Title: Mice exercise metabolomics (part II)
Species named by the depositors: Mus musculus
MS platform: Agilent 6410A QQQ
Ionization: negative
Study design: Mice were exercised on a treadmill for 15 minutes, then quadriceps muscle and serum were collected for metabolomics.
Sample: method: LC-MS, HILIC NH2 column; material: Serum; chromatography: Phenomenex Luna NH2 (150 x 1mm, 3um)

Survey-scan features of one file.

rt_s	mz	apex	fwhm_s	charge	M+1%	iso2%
1040	212.904	1.1e3	18	-	-	-
1040	860.609	9.4e2	26	-	-	-
1041	452.806	4.2e3	37	-	-	-
1041	548.815	3.8e3	36	-	-	-
1042	468.812	2.9e3	37	-	-	-
1042	316.880	1.2e3	15	-	-	-
1042	820.680	1.2e3	35	-	-	-
1042	798.695	1.0e3	28	-	-	-
1043	430.855	2.0e3	35	-	-	-
1043	738.677	2.0e3	38	-	-	-
1043	190.894	1.1e3	20	-	-	-
1043	670.735	8.6e2	27	-	-	-
1045	414.847	2.9e3	31	-	-	-
1045	154.941	2.3e3	17	-	-	-
1045	822.649	1.7e3	28	-	-	-
1045	604.744	1.5e3	41	-	-	-
1045	572.761	1.4e3	37	-	-	-
1045	662.764	1.3e3	31	-	-	-
1045	506.769	1.2e3	46	-	-	-
1045	177.056	1.2e3	12	-	-	-
1045	474.811	9.2e2	17	-	-	-
1045	642.699	9.1e2	36	-	-	-
1048	296.873	3.9e3	33	-	-	-
1048	490.767	1.2e3	27	-	-	-
1048	626.697	1.2e3	15	-	-	-
1049	550.781	3.2e3	31	-	-	-
1049	156.935	2.4e3	33	-	-	-
1049	394.846	2.3e3	30	-	-	-
1049	175.948	1.8e3	48	-	-	-
1049	454.818	1.5e3	9	-	-	-
1049	138.932	8.6e2	24	-	-	-
1050	512.812	1.5e3	27	-	-	-
1050	316.875	1.4e3	30	-	-	-
1050	436.822	1.1e3	24	-	-	-
1051	336.885	1.0e3	35	-	-	-
1051	196.896	9.6e2	14	-	-	-
1053	374.845	2.3e3	30	-	-	-
1055	252.925	3.8e3	22	-	-	-
1055	747.079	3.1e3	6	1	23	23
1055	229.013	2.4e3	32	-	-	-
1055	604.067	1.5e3	6	-	-	-
1055	305.571	1.4e3	6	-	-	-
1056	294.882	2.0e3	6	-	-	-
1056	283.268	1.7e3	11	-	-	-
1056	785.035	1.2e3	7	-	-	-
1056	178.887	1.2e3	23	-	-	-
1056	235.915	8.7e2	8	-	-	-
1057	170.907	3.1e3	8	-	-	-
1057	460.030	2.2e3	7	-	-	-
1057	633.130	2.1e3	6	1	39	-
1057	440.030	2.0e3	5	-	-	-
1057	124.011	8.7e2	10	-	-	-
1058	497.986	3.7e3	6	1	20	-
1058	272.881	3.1e3	6	-	-	-
1058	1192.888	1.3e3	11	-	-	-
1058	687.059	1.1e3	7	-	-	-
1058	176.899	1.0e3	4	-	-	-
1058	482.012	1.0e3	6	-	-	-
1058	357.094	9.2e2	7	-	-	-
1059	435.986	2.6e3	6	-	-	-
1059	437.978	1.8e3	7	-	-	-
1059	1183.380	1.7e3	6	-	-	-
1059	135.898	1.6e3	5	-	-	-
1059	195.908	1.5e3	5	-	-	-
1059	116.931	1.2e3	5	-	-	-
1059	173.961	1.0e3	8	-	-	-
1059	617.318	9.8e2	7	-	-	-
1059	115.078	9.2e2	72	-	-	-
1060	559.278	2.4e3	6	1	28	-
1060	384.036	1.5e3	6	-	-	-
1060	545.261	1.3e3	8	-	-	-
1060	615.337	1.1e3	6	-	-	-
1060	209.937	8.8e2	5	-	-	-
1061	207.074	4.1e3	11	-	-	-
1061	132.872	1.7e3	5	-	-	-
1061	162.843	9.5e2	4	-	-	-
1061	617.310	9.3e2	8	-	-	-
1061	116.963	9.0e2	21	-	-	-
1062	160.844	1.3e3	12	-	-	-
1064	154.945	4.3e3	20	-	-	-
1064	197.810	1.9e3	15	-	-	-
1064	170.834	1.6e3	6	-	-	-
1064	172.832	1.1e3	13	-	-	-
1064	364.893	1.0e3	13	-	-	-
1064	60.996	8.6e2	34	-	-	-
1065	255.234	4.1e3	33	-	-	-
1065	487.284	1.7e3	16	-	-	-
1065	195.813	1.6e3	14	-	-	-
1065	168.838	1.1e3	6	-	-	-
1065	199.805	1.1e3	9	-	-	-
1065	209.934	1.1e3	10	-	-	-
1065	310.901	9.1e2	11	-	-	-
1066	134.866	2.5e3	5	-	-	-
1066	170.904	1.8e3	9	-	-	-
1066	274.053	1.8e3	9	-	-	-
1066	339.036	1.5e3	13	-	-	-
1066	250.981	1.3e3	7	-	-	-
1066	292.889	1.2e3	8	-	-	-
1066	219.848	9.0e2	10	-	-	-
1067	136.933	1.7e3	11	-	-	-
1067	136.863	9.2e2	6	-	-	-
1068	210.932	4.1e3	15	-	-	-
1068	345.092	1.5e3	13	-	-	-
1069	325.021	2.3e3	14	-	-	-
1069	258.923	1.2e3	21	-	-	-
1070	433.294	9.5e2	12	-	-	-
1070	176.046	9.3e2	15	-	-	-
1070	327.020	9.1e2	13	-	-	-
1071	775.861	1.2e3	9	-	-	-
1073	261.070	2.5e3	6	-	-	-
1073	520.929	2.1e3	18	-	-	-
1073	275.091	1.8e3	8	-	-	-
1073	556.903	1.2e3	12	-	-	-
1073	143.110	1.0e3	42	-	-	-
1074	466.999	2.9e3	18	-	-	-
1075	532.863	9.1e2	12	-	-	-
1076	496.899	1.3e3	14	-	-	-
1077	442.956	3.5e3	29	1	22	-
1077	255.237	3.4e3	13	-	-	-
1077	868.975	3.3e3	22	1	32	-
1077	828.958	1.3e3	23	1	36	-
1077	357.091	8.6e2	16	-	-	-
1078	852.999	1.8e3	17	1	29	-
1078	807.979	1.7e3	22	-	-	-
1078	906.929	1.3e3	17	1	32	-
1078	177.042	8.7e2	22	-	-	-
1079	370.027	2.3e3	24	-	-	-
1079	844.931	2.0e3	23	-	-	-
1079	809.969	1.1e3	22	-	-	-
1079	141.021	8.5e2	8	-	-	-
1080	832.021	1.6e3	21	-	-	-
1080	562.962	1.4e3	16	1	26	-
1080	496.892	1.2e3	12	-	-	-
1080	870.975	9.3e2	21	-	-	-
1081	580.970	2.5e3	19	-	-	-
1081	846.927	1.2e3	23	-	-	-
1082	791.002	1.7e3	23	-	-	-
1082	388.001	1.1e3	25	-	-	-
1082	520.998	9.6e2	20	-	-	-
1083	806.978	3.9e3	23	-	-	-
1083	808.965	3.2e3	22	-	-	-
1083	1157.001	3.1e3	17	1	41	36
1083	792.996	2.6e3	22	-	-	-
1083	486.976	1.0e3	17	-	-	-
1083	810.977	9.2e2	19	-	-	-
1084	1141.030	2.5e3	19	1	50	30
1084	577.060	2.0e3	15	-	-	-
1084	926.043	1.9e3	15	2	69	-
1084	447.016	1.6e3	11	-	-	-
1084	1123.051	1.4e3	17	1	42	-
1084	833.018	1.4e3	21	1	30	-
1084	815.042	1.3e3	23	1	37	31
1084	484.978	1.2e3	17	-	-	-
1084	564.956	1.2e3	15	-	-	-
1084	388.996	9.9e2	19	-	-	-
1085	446.972	2.2e3	12	1	36	-
1085	541.102	2.0e3	16	-	-	-
1085	138.982	1.6e3	22	-	-	-
1085	268.078	1.5e3	18	-	-	-
1085	797.010	1.3e3	13	1	31	-
1085	696.406	1.0e3	11	-	-	-
1086	350.049	2.7e3	20	-	-	-
1086	719.058	1.9e3	11	-	-	-
1086	192.995	1.9e3	12	-	-	-
1086	1100.066	1.6e3	14	2	88	-
1086	1073.601	1.5e3	12	2	121	-
1086	1087.093	1.2e3	12	-	-	-
1086	389.001	1.0e3	22	-	-	-
1087	1081.588	3.8e3	11	-	-	-
1087	408.006	2.2e3	10	-	-	-
1087	360.106	1.6e3	10	-	-	-
1087	708.153	1.5e3	8	-	-	-
1087	918.054	1.3e3	15	2	56	-
1087	505.991	1.1e3	16	-	-	-
1087	1087.103	1.1e3	15	-	-	-
1088	1062.110	4.3e3	11	2	75	-
1088	907.066	3.5e3	13	2	62	-
1088	150.982	2.8e3	18	-	-	-
1088	737.047	2.3e3	14	1	27	38
1088	192.991	1.6e3	10	-	-	-
1088	1179.034	1.1e3	18	-	-	-
1088	927.040	9.8e2	13	2	57	-
1088	899.578	9.2e2	15	2	76	-
1089	1073.102	2.0e3	13	1	89	34
1089	719.050	1.9e3	10	1	28	-
1089	1122.052	1.9e3	17	-	-	-
1089	711.100	1.9e3	7	-	-	-
1089	703.074	1.8e3	17	-	-	-
1089	654.128	1.7e3	18	-	-	-
1089	1092.083	1.1e3	15	2	87	-
1089	1054.123	1.1e3	12	2	72	-
1089	457.110	1.1e3	7	-	-	-
1089	899.584	9.8e2	13	2	71	-
1090	173.015	2.6e3	18	-	-	-
1090	693.086	2.4e3	7	1	42	-
1090	899.077	2.1e3	14	1	33	-
1090	967.002	1.8e3	372	-	-	-
1090	1085.091	1.5e3	17	1	38	-
1090	401.060	1.5e3	6	-	-	-
1090	1106.060	9.0e2	18	1	73	-
1091	451.016	1.7e3	21	-	-	-
1092	128.037	1.4e3	12	-	-	-
1092	336.020	1.1e3	8	-	-	-
1093	298.072	1.5e3	5	-	-	-
1093	137.031	1.2e3	5	-	-	-
1093	229.016	1.1e3	27	-	-	-
1093	766.162	8.7e2	8	-	-	-
1094	194.911	1.8e3	6	-	-	-
1096	248.975	2.5e3	40	-	-	-
1096	263.052	8.5e2	6	-	-	-
1097	136.897	9.0e2	17	-	-	-
1098	174.955	2.8e3	87	-	-	-
1098	189.045	9.2e2	14	-	-	-
1099	339.038	1.6e3	19	-	-	-
1099	209.938	1.4e3	20	-	-	-
1100	275.021	3.0e3	7	-	-	-
1100	325.023	2.3e3	18	-	-	-
1100	287.914	1.5e3	20	-	-	-
1100	327.019	1.1e3	21	-	-	-
1100	134.929	1.0e3	10	-	-	-
1101	487.286	1.8e3	28	-	-	-
1101	115.078	9.1e2	28	-	-	-
1103	274.056	1.8e3	8	-	-	-
1103	136.939	1.8e3	32	-	-	-
1103	214.918	1.2e3	21	-	-	-
1103	268.905	8.6e2	13	-	-	-
1104	249.038	3.7e3	12	-	-	-
1104	261.062	1.6e3	23	-	-	-
1104	276.053	9.7e2	16	-	-	-
1105	233.927	2.2e3	21	-	-	-
1105	134.896	1.5e3	31	-	-	-
1105	171.142	9.9e2	24	-	-	-
1105	662.154	9.3e2	9	1	53	-
1106	255.236	4.2e3	100	-	-	-
1106	310.905	1.2e3	17	-	-	-
1106	330.082	8.9e2	18	-	-	-
1107	288.913	3.6e3	20	-	-	-
1107	234.924	2.1e3	14	-	-	-
1107	349.049	1.8e3	11	-	-	-
1107	160.846	1.3e3	19	-	-	-
1107	364.893	1.3e3	19	-	-	-
1108	134.899	1.7e3	14	-	-	-
1108	345.093	1.5e3	18	-	-	-
1108	203.060	9.5e2	6	-	-	-
1108	366.889	8.5e2	19	-	-	-
1109	274.058	1.5e3	11	-	-	-
1109	173.961	1.2e3	23	-	-	-
1109	219.850	1.0e3	11	-	-	-
1109	312.910	9.6e2	22	-	-	-
1110	194.906	1.0e3	9	-	-	-
1111	249.039	3.2e3	4	-	-	-
1111	292.895	1.5e3	19	-	-	-
1111	433.299	1.2e3	49	-	-	-
1112	742.069	1.4e3	9	-	-	-
1112	116.965	9.0e2	9	-	-	-
1114	205.038	1.5e3	8	-	-	-
1116	147.032	3.0e3	11	-	-	-
1116	155.000	1.5e3	10	-	-	-
1116	285.103	9.7e2	25	-	-	-
1117	579.029	1.5e3	7	-	-	-
1117	134.039	1.2e3	9	-	-	-
1117	539.071	1.0e3	9	-	-	-
1118	425.097	3.8e3	9	1	21	-
1118	372.973	3.4e3	12	-	-	-
1118	283.268	2.0e3	55	1	20	-
1119	425.094	3.0e3	11	1	26	-
1119	87.012	2.8e3	9	-	-	-
1119	196.040	1.5e3	10	-	-	-
1119	417.097	9.6e2	12	-	-	-
1120	410.085	1.3e3	12	-	-	-
1120	412.084	1.2e3	11	-	-	-
1120	300.019	9.1e2	11	-	-	-
1121	114.930	1.2e3	33	-	-	-
1122	283.265	1.4e3	5	-	-	-
1122	420.978	1.4e3	17	-	-	-
1122	373.973	8.9e2	12	-	-	-
1123	184.989	1.3e3	8	-	-	-
1124	248.975	3.0e3	88	-	-	-
1124	173.959	1.2e3	11	-	-	-
1126	85.033	3.9e3	15	-	-	-
1126	235.184	8.9e2	14	-	-	-
1127	162.842	1.7e3	41	-	-	-
1127	219.847	8.8e2	13	-	-	-
1128	255.829	1.5e3	7	-	-	-
1128	192.910	9.0e2	13	-	-	-
1130	292.892	1.6e3	10	-	-	-
1131	257.822	1.8e3	28	-	-	-
1131	345.092	1.2e3	26	-	-	-
1131	331.102	8.7e2	12	-	-	-
1132	503.278	1.5e3	32	-	-	-
1132	250.986	1.4e3	17	-	-	-
1132	312.908	1.1e3	14	-	-	-
1132	330.925	1.0e3	14	-	-	-
1133	325.022	2.3e3	71	1	30	-
1133	116.965	1.1e3	25	-	-	-
1133	194.909	1.1e3	10	-	-	-
1134	168.994	1.7e3	9	-	-	-
1134	195.816	1.4e3	9	-	-	-
1134	209.939	1.4e3	13	-	-	-
1135	197.811	1.9e3	42	-	-	-
1136	274.055	1.7e3	26	-	-	-
1136	255.825	1.4e3	21	-	-	-
1136	297.829	1.0e3	18	-	-	-
1136	115.080	1.0e3	41	-	-	-
1136	229.017	8.5e2	20	-	-	-
1137	339.038	1.6e3	33	-	-	-
1137	160.845	1.5e3	29	-	-	-
1138	558.066	2.7e3	59	-	-	-
1138	256.241	8.6e2	18	-	-	-
1139	268.905	1.1e3	21	-	-	-
1139	138.944	1.0e3	48	-	-	-
1140	312.909	1.5e3	14	-	-	-
1142	489.280	1.3e3	84	-	-	-
1142	297.825	1.1e3	11	-	-	-
1142	444.245	8.8e2	69	-	-	-
1142	192.905	8.8e2	23	-	-	-
1143	233.928	2.8e3	22	-	-	-
1144	132.940	1.9e3	52	-	-	-
1144	173.959	1.8e3	9	-	-	-
1144	195.813	1.4e3	7	-	-	-
1144	219.849	1.1e3	39	-	-	-
1144	208.073	1.0e3	19	-	-	-
1144	329.095	9.1e2	38	-	-	-
1144	171.142	8.8e2	13	-	-	-
1145	248.048	1.0e3	24	-	-	-
1145	330.919	1.0e3	7	1	32	-
1148	487.285	2.3e3	40	-	-	-
1148	136.939	2.0e3	22	-	-	-
1148	327.019	1.3e3	30	-	-	-
1149	268.901	9.4e2	7	-	-	-
1149	156.946	9.2e2	36	-	-	-
1149	270.895	8.7e2	14	-	-	-
1152	195.816	1.9e3	13	-	-	-
1152	167.981	1.7e3	7	-	-	-
1152	209.940	1.6e3	16	-	-	-
1152	503.282	1.3e3	7	1	42	-
1152	78.961	9.9e2	12	-	-	-
1153	263.054	8.5e2	13	-	-	-
1155	635.357	8.7e2	44	-	-	-
1156	287.915	1.9e3	27	-	-	-
1156	197.812	1.9e3	12	-	-	-
1156	134.899	1.5e3	39	-	-	-
1156	272.886	8.8e2	22	-	-	-
1156	208.072	8.6e2	17	-	-	-
1157	345.091	1.4e3	44	-	-	-
1157	141.022	9.0e2	18	-	-	-
1158	339.034	1.5e3	9	-	-	-
1158	255.824	1.4e3	7	-	-	-
1158	297.825	1.2e3	7	-	-	-
1159	997.022	8.7e2	9	-	-	-
1161	194.911	1.4e3	14	-	-	-
1161	248.048	1.2e3	11	-	-	-
1161	470.259	9.3e2	11	-	-	-
1162	158.928	8.6e2	8	-	-	-
1163	483.982	1.5e3	8	-	-	-
1163	521.937	1.3e3	9	-	-	-
1164	504.001	2.3e3	9	-	-	-
1164	499.957	2.2e3	9	1	15	-
1164	853.052	1.8e3	6	1	29	-
1164	537.914	1.7e3	8	-	-	-
1164	192.025	9.9e2	16	-	-	-
1164	408.013	9.8e2	10	-	-	-
1164	539.910	8.9e2	10	-	-	-
1164	116.964	8.5e2	36	-	-	-
1165	501.948	1.6e3	8	-	-	-
1165	485.977	1.3e3	7	-	-	-
1166	287.917	1.7e3	7	-	-	-
1166	246.895	1.0e3	21	-	-	-
1168	214.915	1.6e3	18	-	-	-
1170	162.840	1.4e3	27	-	-	-
1170	192.902	9.1e2	13	-	-	-
1171	283.267	1.7e3	68	-	-	-
1171	250.983	1.3e3	23	-	-	-
1171	176.046	1.2e3	26	-	-	-
1171	194.907	1.0e3	11	-	-	-
1171	261.057	1.0e3	11	-	-	-
1172	418.112	2.4e3	7	-	-	-
1173	366.888	1.2e3	60	-	-	-
1173	248.047	9.5e2	22	-	-	-
1173	341.031	9.0e2	20	-	-	-
1174	221.844	1.0e3	28	-	-	-
1174	193.053	9.1e2	8	-	-	-
1174	311.908	8.6e2	42	-	-	-
1175	162.843	1.4e3	12	-	-	-
1175	335.907	9.5e2	20	-	-	-
1175	880.021	8.6e2	55	-	-	-
1176	297.824	1.2e3	13	-	-	-
1176	171.140	1.0e3	16	-	-	-
1177	364.892	2.7e3	66	-	-	-
1177	160.843	1.8e3	20	-	-	-
1177	219.846	1.3e3	25	-	-	-
1177	196.905	1.2e3	8	-	-	-
1177	257.925	9.1e2	11	-	-	-
1178	956.976	4.0e3	372	-	-	-
1178	249.040	2.9e3	34	-	-	-
1178	336.901	2.4e3	63	-	-	-
1178	261.060	1.4e3	70	-	-	-
1178	143.112	1.1e3	12	-	-	-
1179	234.925	2.9e3	66	-	-	-
1179	257.821	1.8e3	26	-	-	-
